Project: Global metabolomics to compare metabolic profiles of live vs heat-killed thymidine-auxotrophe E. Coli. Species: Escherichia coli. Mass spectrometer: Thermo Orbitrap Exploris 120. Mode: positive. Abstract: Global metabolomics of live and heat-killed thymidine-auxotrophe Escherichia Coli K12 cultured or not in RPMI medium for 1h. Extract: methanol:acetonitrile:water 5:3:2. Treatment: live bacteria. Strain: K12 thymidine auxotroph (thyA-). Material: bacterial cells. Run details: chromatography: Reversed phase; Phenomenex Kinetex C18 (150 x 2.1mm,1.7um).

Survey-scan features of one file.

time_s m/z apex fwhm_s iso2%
245 120.026 1.4e5 2 -
245 194.983 1.2e5 9 -
245 170.980 8.1e4 5 -
245 145.954 7.8e4 11 -
245 125.536 7.4e4 6 -
245 129.536 5.8e4 3 -
245 199.001 5.7e4 8 -
245 120.526 8.9e4 5 -
245 135.970 7.0e4 4 -
245 292.868 5.5e4 2 -
245 260.924 5.1e4 2 -
245 198.977 4.6e4 3 -
246 447.347 3.5e4 2 -
246 89.010 2.0e5 1 -
246 215.024 1.4e5 15 -
246 275.960 6.5e4 18 -
246 141.995 5.3e4 6 -
246 159.971 5.0e4 2 -
246 88.076 7.2e4 5 -
246 189.008 6.9e4 2 -
246 102.509 6.8e4 6 -
246 329.160 6.0e4 7 -
246 191.968 5.8e4 2 -
246 186.131 5.7e4 1 -
246 269.248 4.4e4 2 -
246 137.964 3.7e4 2 -
247 109.524 3.1e5 4 -
247 177.975 1.0e5 8 -
247 271.895 6.7e4 6 -
247 371.316 6.4e4 4 -
247 265.253 6.2e4 2 -
247 122.097 5.5e4 2 -
247 121.023 5.0e4 1 -
247 160.960 5.0e4 2 -
247 128.951 9.8e5 9 -
247 172.996 1.2e5 12 -
247 120.536 1.0e5 6 -
247 190.967 9.2e4 3 -
247 203.463 7.4e4 4 -
247 155.978 6.9e4 5 -
247 228.986 6.6e4 2 -
247 243.038 5.8e4 3 -
247 163.491 5.3e4 2 -
247 317.900 5.2e4 3 -
247 165.994 4.6e4 6 -
247 280.097 4.1e4 4 -
247 99.015 9.5e4 5 -
247 131.035 9.3e4 2 -
247 72.937 9.1e4 8 -
247 206.938 7.3e4 3 -
247 115.968 4.7e4 2 -
247 143.107 3.9e4 1 -
247 99.515 9.9e4 3 -
247 154.986 9.2e4 6 -
247 78.501 8.1e4 3 -
247 121.966 6.5e4 7 -
247 168.999 5.7e4 9 -
247 205.045 5.1e4 4 -
248 111.522 6.5e5 11 -
248 120.037 1.8e5 2 -
248 143.959 1.2e5 4 -
248 182.980 1.1e5 4 -
248 69.994 7.2e4 4 -
248 166.991 6.4e4 3 -
248 139.982 6.3e4 3 -
248 332.887 5.3e4 10 -
248 199.181 4.4e4 1 -
248 261.066 4.0e4 2 -
248 119.536 1.1e6 1 -
248 163.984 9.0e4 6 -
248 86.006 6.7e4 7 -
248 142.967 6.2e4 3 -
248 264.873 6.0e4 13 -
248 402.821 4.9e4 8 -
248 249.957 4.8e4 5 -
248 91.505 3.3e5 1 -
248 211.438 1.4e5 1 -
248 89.011 1.4e5 3 -
248 190.988 1.3e5 12 -
248 220.444 7.8e4 5 -
248 191.024 7.5e4 10 -
248 104.030 6.2e4 3 -
248 142.117 5.9e4 3 -
248 145.985 5.4e4 2 -
248 269.211 4.9e4 6 -
248 96.011 4.7e4 3 -
248 193.504 4.4e4 2 -
248 174.956 4.4e4 2 -
248 94.547 4.3e4 2 -
248 256.235 3.2e4 3 -
248 167.013 3.4e5 4 -
248 182.990 9.6e4 8 -
248 160.181 6.8e4 3 -
248 132.035 5.9e4 2 -
248 196.997 4.6e4 4 -
249 149.988 8.1e4 4 -
249 170.981 6.5e4 4 -
249 170.985 6.2e4 10 -
249 221.994 5.4e4 5 -
249 188.458 5.4e4 2 -
249 69.495 5.3e4 4 -
249 148.958 5.1e4 2 -
249 314.850 4.3e4 4 -
249 171.138 3.7e4 3 -
249 68.993 9.7e5 2 -
249 156.994 6.3e4 5 -
249 100.112 5.7e4 6 -
249 271.227 4.1e4 4 -
249 183.022 3.9e4 2 -
249 185.985 1.3e5 7 -
249 154.993 1.3e5 2 -
249 109.516 1.0e5 2 -
249 174.957 6.1e4 8 -
249 172.993 6.0e4 9 -
249 112.967 5.6e4 2 -
249 394.788 5.0e4 8 -
250 119.029 2.0e5 2 -
250 129.536 6.5e4 3 -
250 139.041 6.2e4 5 -
250 81.521 7.1e5 5 -
250 182.992 9.0e4 2 -
250 143.963 4.9e4 2 -
250 139.018 4.7e4 4 -
250 213.946 4.3e4 3 -
250 87.505 3.9e4 4 -
250 238.928 8.5e4 2 -
250 181.988 5.2e4 2 -
250 263.865 3.4e4 4 -
250 108.023 8.4e4 2 -
250 78.499 6.5e4 5 -
250 92.504 6.0e4 13 -
250 330.916 5.6e4 3 -
250 160.984 3.7e4 6 -
250 130.979 3.5e4 3 -
251 98.016 1.7e5 3 -
251 297.242 5.0e4 4 -
251 247.965 4.8e4 2 -
251 172.990 4.7e4 5 -
251 305.894 4.6e4 3 -
251 214.988 4.3e4 6 -
251 173.978 4.0e4 15 -
251 68.993 9.6e5 3 -
251 89.011 1.2e5 3 -
251 176.950 4.6e4 2 -
251 211.438 6.0e4 3 -
251 163.940 5.7e4 5 -
251 69.494 5.3e4 5 -
251 157.122 5.2e4 13 -
251 241.999 5.0e4 3 -
251 96.515 5.0e4 2 -
251 96.010 4.4e4 2 -
251 236.957 4.3e4 3 -
251 96.961 1.2e5 9 -
251 97.969 1.0e5 8 -
251 78.999 8.5e4 8 -
251 189.008 4.7e4 4 -
252 141.983 9.3e4 4 -
252 99.015 8.6e4 3 -
252 101.012 8.1e4 3 -
252 165.994 3.8e4 4 -
252 143.959 9.6e4 2 -
252 329.919 4.8e4 4 -
252 78.500 5.6e4 6 -
252 201.975 5.5e4 10 -
252 288.919 4.6e4 1 -
252 102.509 3.4e4 2 -
252 252.973 3.3e4 5 -
252 74.060 6.7e4 18 -
252 138.495 6.3e4 15 -
252 143.963 4.6e4 4 -
252 201.011 4.1e4 3 -
253 234.957 3.2e5 26 -
253 185.985 9.8e4 4 -
253 89.003 5.3e4 5 -
253 163.133 4.3e4 5 -
253 79.997 3.9e4 3 -
253 184.986 7.4e5 1 -
253 115.964 4.4e5 14 -
253 98.014 1.3e5 2 -
253 82.065 5.0e4 6 -
253 225.987 4.5e4 7 -
253 94.547 3.5e4 3 -
253 120.037 1.0e5 2 -
253 173.958 4.2e4 8 -
254 138.480 7.0e4 6 -
254 181.988 4.9e4 4 -
254 189.008 4.7e4 3 -
254 167.070 4.5e4 3 -
254 305.894 4.1e4 2 -
254 119.536 8.9e5 2 -
254 356.863 4.3e4 9 -
254 157.086 3.3e4 2 -
254 184.985 6.6e5 2 -
254 143.959 8.7e4 4 -
254 220.443 6.2e4 1 -
254 166.991 5.4e4 6 -
254 199.180 3.5e4 4 -
254 344.215 3.2e4 4 -
254 321.895 3.2e4 1 -
254 98.016 1.5e5 4 -
